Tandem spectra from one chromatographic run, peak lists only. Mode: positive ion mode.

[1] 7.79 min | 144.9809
144.984   1000
121.966   633
131.966   165
123.970   112
103.954   77
143.013   43

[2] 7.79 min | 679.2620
365.133   1000
337.103   483
366.138   259
338.102   101
367.140   53
365.027   29
339.105   23
226.956   16
362.925   15
447.158   11

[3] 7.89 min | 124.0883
124.088   1000
123.965   191
124.040   122
122.977   35

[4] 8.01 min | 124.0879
124.087   1000
123.962   362
123.095   147
124.046   123

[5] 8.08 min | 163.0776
163.080   1000
162.993   210
163.028   158
162.072   79

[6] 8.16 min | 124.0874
124.089   1000
123.961   174
124.066   133

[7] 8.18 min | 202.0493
177.945   1000

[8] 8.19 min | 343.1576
163.076   1000
105.034   241
164.078   213
341.273   139
163.013   109
341.051   102
163.031   100
216.983   68
271.068   60
273.844   41

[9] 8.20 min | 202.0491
202.048   1000
201.992   176
201.107   109
201.074   93
201.046   38

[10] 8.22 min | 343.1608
163.078   1000
105.033   191
164.066   179
163.050   91
341.255   68
341.047   62
286.836   61
343.165   59
121.107   44

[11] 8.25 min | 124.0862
124.089   1000
124.066   176
123.095   148
124.039   68
123.966   65

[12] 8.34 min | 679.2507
365.137   1000
337.104   530
366.140   223
338.104   92
367.152   38
365.046   27
338.040   19
339.107   17
337.012   11

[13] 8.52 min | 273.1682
271.159   1000
217.081   698
271.284   434

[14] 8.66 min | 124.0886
124.090   1000
83.069   36
99.023   11

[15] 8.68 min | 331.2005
149.057   1000
329.191   573
105.037   312
207.104   266
211.176   234
196.848   179
286.144   179
264.818   174
237.183   165
329.101   147
173.043   92
129.914   83
206.983   83

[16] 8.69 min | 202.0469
202.045   1000
155.987   68
177.954   55
156.041   52
105.121   16

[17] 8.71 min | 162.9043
105.036   1000
162.904   604

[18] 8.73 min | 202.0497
202.050   1000
113.090   145
171.081   81
87.042   30

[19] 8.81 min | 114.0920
114.093   1000
96.084   64

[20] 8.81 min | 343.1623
163.078   1000
341.069   200
105.039   130
341.252   109
341.278   109
147.066   90

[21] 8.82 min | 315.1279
149.062   1000
313.229   149
207.153   107
105.033   105
205.089   92
279.186   40

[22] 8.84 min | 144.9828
144.980   1000
121.966   868
131.942   97
103.950   75
131.968   55
123.965   17

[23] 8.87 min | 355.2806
282.288   1000
301.139   1000
311.150   1000
322.314   863

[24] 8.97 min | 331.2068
331.204   1000
149.058   475
329.184   350
149.023   275
284.822   257
179.203   243
315.168   236
315.059   164
284.739   139
251.117   136
262.037   104

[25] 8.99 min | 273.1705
273.169   1000
158.976   77
228.077   69
189.848   54
254.257   42

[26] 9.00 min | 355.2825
113.098   1000
353.372   836
222.078   740
353.233   699
353.203   603
183.144   576
221.089   438
244.898   438
350.980   438
338.267   219

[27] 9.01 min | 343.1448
163.076   1000
164.079   193
341.246   144
105.033   115
278.066   109
327.216   95
216.936   89
215.133   75
149.022   69
327.118   67
189.152   66
340.974   64
240.060   54
341.070   54
341.192   51
311.204   46
226.965   43
341.289   38

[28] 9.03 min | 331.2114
149.059   1000
228.151   326
159.127   321
315.123   265
314.148   250
315.072   230
313.234   225
149.023   194
315.100   143
329.206   138
135.097   128
150.058   87

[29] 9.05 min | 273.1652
273.167   1000
113.038   103

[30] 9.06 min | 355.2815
355.280   1000
223.035   114
275.202   75
353.269   74
239.976   69
353.192   66
222.029   63
353.156   49
239.126   26

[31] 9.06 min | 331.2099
149.060   1000
295.197   218
151.095   187
273.165   181
162.906   159
133.091   147
273.143   133
315.114   122
284.779   113
316.137   108
191.098   102
308.907   68
196.798   51
309.003   37
316.205   31

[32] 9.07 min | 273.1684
273.165   1000
271.157   83
214.130   57

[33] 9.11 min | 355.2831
235.129   1000
223.057   985
317.216   716
353.153   597
338.313   582
222.062   164

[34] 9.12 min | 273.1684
273.167   1000
193.090   69
199.136   67
151.113   64
233.964   60
231.122   57
205.134   30

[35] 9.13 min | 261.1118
261.108   1000
259.116   103
177.977   68

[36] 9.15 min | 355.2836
355.285   1000
222.073   272
222.055   174
353.312   164
353.283   154
233.034   117
311.171   114
352.311   87
230.963   60

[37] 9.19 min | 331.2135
331.216   1000
149.063   697
149.045   330
329.092   212
266.981   209
105.029   150
181.135   139
163.116   134
265.974   134
329.183   129
329.150   105
149.017   102
315.120   99
128.828   96
149.135   64
148.926   48

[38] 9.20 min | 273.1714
273.168   1000
111.118   143
271.058   130
257.226   80

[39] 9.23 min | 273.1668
149.730   1000
271.149   639

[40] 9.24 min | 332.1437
149.060   1000
296.164   264
276.143   231
149.031   208
235.083   189
233.154   170
177.974   165
282.878   118
199.192   85

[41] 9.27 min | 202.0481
202.049   1000
182.956   173
86.040   156
87.027   94

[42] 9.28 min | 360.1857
163.076   1000
105.039   416
163.044   296
164.078   169
190.906   104
197.074   95
221.113   80
343.114   53
343.144   53

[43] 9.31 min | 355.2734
310.305   1000
353.254   966
223.154   586
338.342   362
188.899   241

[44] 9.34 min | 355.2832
355.280   1000
353.237   94
353.198   72
353.276   52
222.062   43
175.141   42
217.101   40
289.159   37
287.052   32

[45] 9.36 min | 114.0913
114.092   1000
114.073   134
114.052   126
114.396   31

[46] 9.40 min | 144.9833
121.967   1000
144.981   639
131.955   193
122.111   92
135.901   59

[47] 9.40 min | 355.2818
355.286   1000
96.110   61
353.192   61
319.117   48
294.989   41
353.253   33
331.185   32

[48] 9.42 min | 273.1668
273.167   1000
256.265   82

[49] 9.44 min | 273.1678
255.244   1000
215.096   916
143.845   717
271.038   183

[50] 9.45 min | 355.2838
355.280   1000
339.224   61
173.133   59
310.279   35
283.125   30
111.054   24
255.162   23
353.260   12

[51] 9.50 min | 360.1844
163.078   1000
164.076   247
105.034   197
164.049   115
168.078   104
163.953   93
287.148   83
293.039   74
343.151   64
233.085   59

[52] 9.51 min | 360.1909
163.081   1000
164.071   153
190.901   124
115.076   94
343.177   65
358.270   55
326.224   49
163.166   23

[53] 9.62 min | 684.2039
684.197   1000
429.085   371
359.024   285
355.066   280
681.569   232
239.095   201
682.557   155
430.090   128
299.053   110
431.082   92
360.032   88
225.042   79
285.005   62
418.995   55
365.137   54
300.060   51
356.067   50
341.018   48

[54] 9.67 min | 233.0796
233.081   1000
190.902   140
191.911   27

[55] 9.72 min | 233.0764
233.078   1000
190.873   11

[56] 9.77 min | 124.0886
124.089   1000
124.069   186
124.049   122
123.961   47
123.085   45
124.156   45
124.139   40
123.055   32

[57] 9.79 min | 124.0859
124.087   1000
83.053   54

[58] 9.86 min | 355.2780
355.283   1000
261.103   54
316.929   46
291.113   38
226.893   17

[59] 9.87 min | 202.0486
202.052   1000
80.960   166

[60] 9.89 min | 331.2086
149.060   1000
315.108   213
329.197   198
149.036   193
316.128   129
265.129   112
329.159   104
297.202   91
145.089   48

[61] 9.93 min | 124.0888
124.088   1000
83.058   25

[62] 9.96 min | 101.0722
101.071   1000
98.006   161

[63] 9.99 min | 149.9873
146.033   1000
105.034   383
146.014   322
116.974   193
115.964   170
84.958   161
90.905   122
128.018   68

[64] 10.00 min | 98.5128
86.994   1000
90.940   720

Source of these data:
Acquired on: maXis
Run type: blank
Method: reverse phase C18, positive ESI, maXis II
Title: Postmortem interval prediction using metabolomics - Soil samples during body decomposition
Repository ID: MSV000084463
